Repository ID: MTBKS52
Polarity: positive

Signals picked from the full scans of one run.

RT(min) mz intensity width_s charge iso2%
16.55 632.601 4.4e1 7 - -
16.55 526.529 3.4e1 8 - -
16.55 663.464 3.3e1 9 - -
16.55 385.291 3.3e1 8 - -
16.55 572.508 2.9e1 6 - -
16.55 653.678 1.7e1 4 - -
16.55 765.497 1.1e1 6 - -
16.56 313.236 3.2e1 4 - -
16.56 574.530 3.0e1 5 - -
16.56 520.476 2.5e1 4 - -
16.56 693.456 2.2e1 3 - -
16.56 617.569 2.1e1 5 - -
16.56 597.596 2.1e1 3 - -
16.56 719.503 1.9e1 5 - -
16.56 575.527 1.9e1 8 - -
16.57 522.494 2.9e1 6 - -
16.57 638.646 2.6e1 5 - -
16.57 102.090 2.1e1 9 - -
16.57 112.086 2.1e1 11 - -
16.57 631.571 2.0e1 5 - -
16.57 129.987 1.7e1 9 - -
16.57 656.576 3.7e1 6 - -
16.57 559.488 3.1e1 5 - -
16.57 324.325 2.7e1 3 - -
16.57 637.638 2.7e1 3 - -
16.57 661.451 2.2e1 5 - -
16.57 170.096 1.8e1 12 - -
16.57 684.629 1.8e1 5 - -
16.57 558.484 1.8e1 5 - -
16.58 648.627 3.8e1 3 - -
16.58 217.105 3.5e1 8 - -
16.58 635.631 2.3e1 7 - -
16.58 700.542 2.1e1 3 - -
16.59 622.619 4.9e1 13 - -
16.59 596.595 3.7e1 9 - -
16.59 100.507 1.5e1 7 - -
16.60 646.620 3.7e1 4 - -
16.60 581.579 3.0e1 10 - -
16.60 102.130 2.4e1 6 - -
16.60 508.480 2.1e1 6 - -
16.60 143.964 1.9e1 7 - -
16.60 250.180 1.7e1 6 - -
16.61 549.508 2.9e1 5 - -
16.61 553.546 2.8e1 6 - -
16.61 384.344 1.5e1 4 - -
16.61 708.493 1.4e1 8 - -
16.61 513.408 1.3e1 5 - -
16.61 424.379 1.2e1 3 - -
16.62 568.577 4.7e1 4 - -
16.62 564.538 4.1e1 3 - -
16.62 602.561 4.0e1 13 - -
16.62 659.639 2.1e1 6 - -
16.62 763.528 2.0e1 5 - -
16.62 139.990 1.9e1 5 - -
16.62 662.642 4.3e1 2 - -
16.62 568.454 1.6e1 3 - -
16.62 712.680 1.2e1 4 - -
16.62 637.401 7.1e0 5 - -
16.63 610.622 3.7e1 10 - -
16.63 556.578 1.7e1 4 - -
16.63 542.556 1.7e1 6 - -
16.64 608.608 5.1e1 15 - -
16.64 604.570 4.6e1 5 - -
16.64 538.516 3.7e1 3 - -
16.64 614.558 2.7e1 6 - -
16.64 129.989 2.1e1 4 - -
16.64 656.621 2.0e1 4 - -
16.65 385.291 3.6e1 5 - -
16.65 313.231 3.2e1 3 - -
16.65 595.586 3.2e1 7 - -
16.65 537.506 3.0e1 4 - -
16.65 688.675 2.1e1 5 - -
16.65 112.091 1.7e1 5 - -
16.65 407.338 1.6e1 4 - -
16.65 124.086 1.1e1 6 - -
16.66 357.261 4.2e1 6 - -
16.66 581.568 3.0e1 4 - -
16.66 639.652 2.2e1 4 - -
16.66 670.615 1.7e1 5 - -
16.66 136.023 1.7e1 10 - -
16.66 509.483 1.4e1 4 - -
16.66 141.960 9.3e0 4 - -
16.67 548.507 3.0e1 5 - -
16.67 496.452 2.1e1 4 - -
16.67 341.270 2.1e1 5 - -
16.67 665.426 2.0e1 5 - -
16.67 718.701 1.8e1 5 - -
16.68 664.667 4.1e1 4 - -
16.68 646.623 3.8e1 4 - -
16.68 273.165 2.6e1 8 - -
16.68 371.270 2.0e1 4 - -
16.68 520.467 1.7e1 5 - -
16.68 533.354 1.4e1 5 - -
16.68 796.550 9.1e0 5 - -
16.68 618.586 3.9e1 4 - -
16.68 399.307 3.4e1 8 - -
16.68 492.444 1.4e1 4 - -
16.68 105.953 1.1e1 11 - -
16.69 524.507 2.8e1 5 - -
16.70 182.189 4.6e1 21 - -
16.70 548.497 3.3e1 4 - -
16.70 102.127 2.5e1 13 - -
16.70 489.336 2.0e1 4 - -
16.70 689.689 1.4e1 5 - -
16.70 484.376 1.4e1 2 - -
16.70 373.224 8.1e0 5 - -
16.71 607.580 2.8e1 3 - -
16.71 551.513 2.5e1 6 - -
16.71 430.239 2.5e1 5 - -
16.71 520.489 2.0e1 6 - -
16.71 280.157 1.7e1 5 - -
16.71 488.347 8.1e0 4 - -
16.72 783.568 5.2e1 3 - -
16.72 603.562 3.0e1 9 - -
16.72 551.524 2.7e1 5 - -
16.72 537.517 2.4e1 4 - -
16.72 103.955 2.2e1 8 - -
16.73 509.472 1.9e1 10 - -
16.73 678.671 2.8e1 3 - -
16.73 619.584 2.7e1 4 - -
16.73 652.674 2.4e1 3 - -
16.73 668.618 2.4e1 6 - -
16.73 507.454 1.7e1 7 - -
16.73 372.331 1.6e1 4 - -
16.73 265.962 1.6e1 3 - -
16.73 528.415 1.5e1 11 - -
16.74 401.291 4.4e1 6 - -
16.74 616.562 3.7e1 4 - -
16.74 602.560 3.2e1 5 - -
16.74 588.536 3.2e1 3 - -
16.74 605.568 2.6e1 6 - -
16.74 637.644 2.4e1 6 - -
16.74 690.678 2.1e1 7 - -
16.74 473.354 1.7e1 7 - -
16.75 540.543 3.3e1 6 - -
16.75 658.617 3.3e1 7 - -
16.75 532.471 1.9e1 5 - -
16.75 112.013 1.3e1 6 - -
16.76 610.613 3.8e1 8 - -
16.76 385.295 3.8e1 5 - -
16.76 546.497 2.9e1 16 - -
16.76 621.615 2.9e1 4 - -
16.76 644.587 2.7e1 4 - -
16.76 672.635 2.6e1 4 - -
16.76 556.450 2.0e1 7 - -
16.76 498.504 1.9e1 4 - -
16.76 527.522 1.8e1 4 - -
16.76 575.394 1.5e1 3 - -
16.76 664.467 1.0e1 4 - -
16.77 646.615 3.9e1 3 - -
16.77 597.607 2.4e1 9 - -
16.77 670.613 2.0e1 4 - -
16.77 569.590 1.9e1 6 - -
16.77 531.465 1.5e1 4 - -
16.77 537.390 9.4e0 4 - -
16.78 526.527 3.9e1 8 - -
16.78 630.584 3.8e1 4 - -
16.78 638.211 2.3e1 4 - -
16.78 585.512 1.9e1 6 - -
16.78 129.991 1.8e1 5 - -
16.79 604.578 4.5e1 8 - -
16.79 313.237 3.6e1 6 - -
16.79 677.680 2.0e1 4 - -
16.79 733.547 1.5e1 4 - -
16.79 608.598 5.2e1 6 - -
16.79 529.416 2.0e1 5 - -
16.80 550.528 4.3e1 7 - -
16.80 581.578 3.1e1 8 - -
16.80 573.492 2.4e1 5 - -
16.80 647.628 2.2e1 8 - -
16.80 675.645 2.0e1 3 - -
16.80 702.692 1.9e1 4 - -
16.80 795.540 1.5e1 4 - -
16.80 658.503 1.2e1 4 - -
16.81 624.198 5.1e1 8 - -
16.81 676.660 3.6e1 11 - -
16.81 524.517 3.3e1 7 - -
16.81 563.525 2.9e1 3 - -
16.81 595.595 2.3e1 5 - -
16.81 586.533 2.2e1 5 - -
16.81 631.584 2.1e1 4 - -
16.81 508.475 1.9e1 7 - -
16.82 568.580 3.9e1 3 - -
16.82 607.598 3.2e1 6 - -
16.82 549.505 2.9e1 4 - -
16.82 341.264 2.4e1 5 - -
16.82 617.563 2.4e1 7 - -
16.82 678.678 2.3e1 2 - -
16.82 525.506 1.8e1 4 - -
16.83 648.636 4.7e1 7 - -
16.83 566.560 4.7e1 4 - -
16.83 401.285 4.5e1 6 - -
16.83 588.534 3.9e1 14 - -
16.83 657.570 2.1e1 5 - -
16.83 543.449 2.0e1 4 - -
16.83 167.036 1.0e1 4 - -
16.84 576.544 4.6e1 19 - -
16.84 554.559 3.9e1 8 - -
16.84 579.548 3.0e1 4 - -
16.84 650.643 4.2e1 7 - -
16.84 636.637 4.1e1 8 - -
16.84 616.564 3.4e1 3 - -
16.84 534.485 3.0e1 5 - -
16.84 273.166 2.2e1 3 - -
16.84 570.433 1.5e1 7 - -
16.85 102.128 3.6e1 23 - -
16.85 522.488 2.9e1 6 - -
16.85 512.503 2.5e1 5 - -
16.85 507.462 1.3e1 4 - -
16.85 689.561 8.1e0 6 - -
16.86 103.958 2.2e1 13 - -
16.86 705.508 2.1e1 4 - -
16.86 645.585 1.8e1 3 - -
16.86 518.461 1.6e1 11 - -
16.87 630.573 3.5e1 5 - -
16.87 146.982 3.3e1 11 - -
16.87 565.538 2.8e1 3 - -
16.87 136.024 1.5e1 5 - -
16.88 406.328 4.7e1 7 - -
16.88 538.531 4.5e1 8 - -
16.88 646.626 4.0e1 4 - -
16.88 545.453 2.3e1 4 - -
16.88 532.481 2.2e1 6 - -
16.88 691.539 1.4e1 4 - -
16.89 587.516 2.7e1 4 - -
16.89 549.513 2.5e1 5 - -
16.89 537.519 2.5e1 4 - -
16.89 509.471 1.9e1 3 - -
16.89 733.543 1.8e1 4 - -
16.90 582.591 4.3e1 4 - -
16.90 393.290 3.8e1 5 - -
16.90 579.560 3.7e1 9 - -
16.90 539.526 3.0e1 3 - -
16.90 563.525 3.0e1 8 - -
16.90 633.607 2.7e1 3 - -
16.90 649.645 2.0e1 4 - -
16.91 596.595 4.6e1 9 - -
16.91 660.632 4.2e1 11 - -
16.91 602.556 4.0e1 6 - -
16.91 676.649 3.2e1 3 - -
16.91 591.554 2.9e1 10 - -
16.91 577.545 2.5e1 5 - -
16.91 102.086 1.9e1 5 - -
16.91 494.453 1.8e1 6 - -
16.91 149.932 1.1e1 5 - -
16.92 357.264 5.1e1 4 - -
16.92 692.690 2.8e1 7 - -
16.92 708.500 2.7e1 8 - -
16.92 273.168 2.6e1 6 - -
16.92 355.269 2.4e1 5 - -
16.92 599.513 2.1e1 4 - -
16.92 506.458 1.9e1 5 - -
16.92 747.574 1.4e1 6 - -
16.93 550.528 5.2e1 5 - -
16.93 536.516 4.2e1 4 - -
16.93 524.508 3.4e1 5 - -
16.93 690.681 3.0e1 7 - -
16.93 510.497 2.6e1 6 - -
16.93 525.527 1.7e1 6 - -
16.93 492.437 1.7e1 7 - -
16.93 407.338 1.4e1 5 - -
16.94 634.609 4.8e1 3 - -
16.94 304.971 1.1e1 4 - -
16.95 663.464 4.2e1 16 - -
16.95 543.112 3.4e1 6 - -
16.95 551.533 3.0e1 4 - -
16.95 513.518 1.2e1 7 - -
16.95 632.600 4.9e1 21 - -
16.95 338.343 4.8e1 13 - -
16.95 650.647 4.7e1 5 - -
16.95 648.640 4.5e1 6 - -
16.95 557.085 4.2e1 4 - -
16.95 607.592 3.3e1 4 - -
16.95 537.505 3.0e1 3 - -
16.95 688.647 2.3e1 4 - -
16.96 560.504 2.8e1 4 - -
16.96 533.478 2.1e1 4 - -
16.96 480.455 1.4e1 5 - -
16.97 634.621 4.8e1 8 - -
16.97 646.620 4.5e1 5 - -
16.98 406.331 3.5e1 2 - -
16.98 540.538 3.3e1 7 - -
16.98 217.104 3.1e1 5 - -
16.98 489.345 2.9e1 4 - -
16.98 399.303 2.9e1 13 - -
16.98 473.347 2.4e1 5 - -
16.98 511.482 1.9e1 4 - -
16.98 927.239 1.1e1 5 - -
16.99 534.495 2.9e1 7 - -
16.99 422.313 1.5e1 3 - -
16.99 637.382 1.3e1 5 - -
17.00 616.565 5.1e1 5 - -
17.00 380.327 1.5e1 5 - -
17.00 712.680 1.5e1 5 - -
17.00 215.121 1.3e1 4 - -
17.01 638.657 2.9e1 4 - -
17.01 494.463 1.9e1 4 - -
17.01 623.606 3.4e1 5 - -
17.01 401.288 3.4e1 5 - -
17.01 522.486 3.2e1 2 - -
17.01 702.680 2.6e1 5 - -
17.01 569.574 2.4e1 3 - -
17.01 171.149 7.1e0 5 - -
17.02 415.291 2.8e1 3 - -
17.02 537.509 2.8e1 5 - -
17.02 424.367 2.1e1 4 - -
17.02 703.530 1.8e1 7 - -
17.03 630.587 4.4e1 7 - -
17.03 357.258 4.1e1 3 - -
17.03 548.515 3.4e1 8 - -
17.03 520.477 2.7e1 6 - -
17.03 637.644 2.7e1 3 - -
17.03 731.574 2.2e1 3 - -
17.03 617.562 2.0e1 5 - -
17.03 746.561 1.7e1 5 - -
17.04 610.624 5.0e1 3 - -
17.04 526.419 2.7e1 5 - -
17.04 112.086 2.5e1 4 - -
17.05 678.680 5.0e1 9 - -
17.05 954.598 4.5e1 8 - -
17.05 698.647 3.9e1 4 - -
17.05 955.614 2.9e1 7 - -
17.05 528.419 2.4e1 7 - -
17.05 704.710 2.2e1 4 - -
17.05 691.512 2.1e1 5 - -
17.05 226.956 1.3e1 6 - -
17.05 672.502 1.1e1 4 - -
17.05 715.186 9.1e0 4 - -
17.06 589.543 2.9e1 15 - -
17.06 193.157 2.7e1 4 - -
17.06 129.990 2.6e1 5 - -
17.06 625.639 2.5e1 7 - -
17.06 599.503 2.5e1 6 - -
17.06 605.440 1.5e1 4 - -
17.06 488.360 1.2e1 6 - -
17.06 547.490 3.1e1 3 - -
17.06 393.305 2.6e1 7 - -
17.06 506.468 2.0e1 4 - -
17.07 658.606 3.9e1 10 - -
17.07 593.581 3.3e1 4 - -
17.08 680.710 2.0e1 5 - -
17.08 555.573 1.7e1 4 - -
17.08 511.486 1.7e1 5 - -
17.09 554.562 4.7e1 11 - -
17.09 401.285 3.9e1 7 - -
17.09 654.606 2.8e1 6 - -
17.09 629.564 2.4e1 4 - -
17.09 355.284 2.1e1 4 - -
17.09 702.527 1.9e1 3 - -
17.09 327.254 1.7e1 4 - -
17.09 105.955 1.1e1 3 - -
17.10 595.595 4.6e1 6 - -
17.10 560.515 3.7e1 5 - -
17.10 933.504 2.4e1 7 - -
17.11 536.507 4.8e1 3 - -
17.11 623.625 4.0e1 5 - -
17.11 443.330 3.8e1 5 - -
17.11 672.648 3.1e1 5 - -
17.11 532.479 2.5e1 4 - -
17.11 545.476 2.2e1 6 - -
17.11 718.567 1.7e1 5 - -
17.12 548.506 4.5e1 7 - -
17.12 549.507 3.3e1 5 - -
17.12 570.587 2.9e1 3 - -
17.12 703.541 2.3e1 4 - -
17.12 763.524 2.0e1 5 - -
17.12 313.236 3.9e1 5 - -
17.12 526.530 3.8e1 3 - -
17.12 647.627 3.2e1 4 - -
17.12 584.605 2.9e1 5 - -
17.12 217.100 2.9e1 4 - -
17.12 673.629 2.2e1 4 - -
17.12 612.646 2.1e1 7 - -
17.12 136.023 1.8e1 6 - -
17.13 660.637 5.2e1 3 1 -
17.13 656.592 3.9e1 5 - -
17.13 605.571 3.8e1 10 - -
17.13 441.302 3.8e1 8 - -
17.13 579.561 3.6e1 4 - -
17.13 581.569 3.5e1 4 - -
17.13 535.480 3.4e1 4 - -
17.13 572.506 3.0e1 4 - -
17.13 640.565 2.7e1 5 - -
17.13 663.656 2.5e1 3 - -
17.13 651.633 2.3e1 3 - -
17.13 677.471 2.0e1 4 - -
17.13 509.469 1.8e1 6 - -
17.13 505.450 1.7e1 6 - -
17.13 927.249 1.2e1 4 - -
17.14 601.526 3.2e1 6 - -
17.14 273.171 3.0e1 4 - -
17.15 574.519 4.8e1 9 - -
17.15 549.517 4.1e1 5 - -
17.15 487.356 3.5e1 8 - -
17.15 700.653 3.1e1 5 - -
17.15 518.450 2.1e1 5 - -
17.15 470.466 1.2e1 7 - -
17.16 357.263 5.1e1 8 - -
17.16 146.981 4.4e1 12 - -
17.16 607.589 3.9e1 6 - -
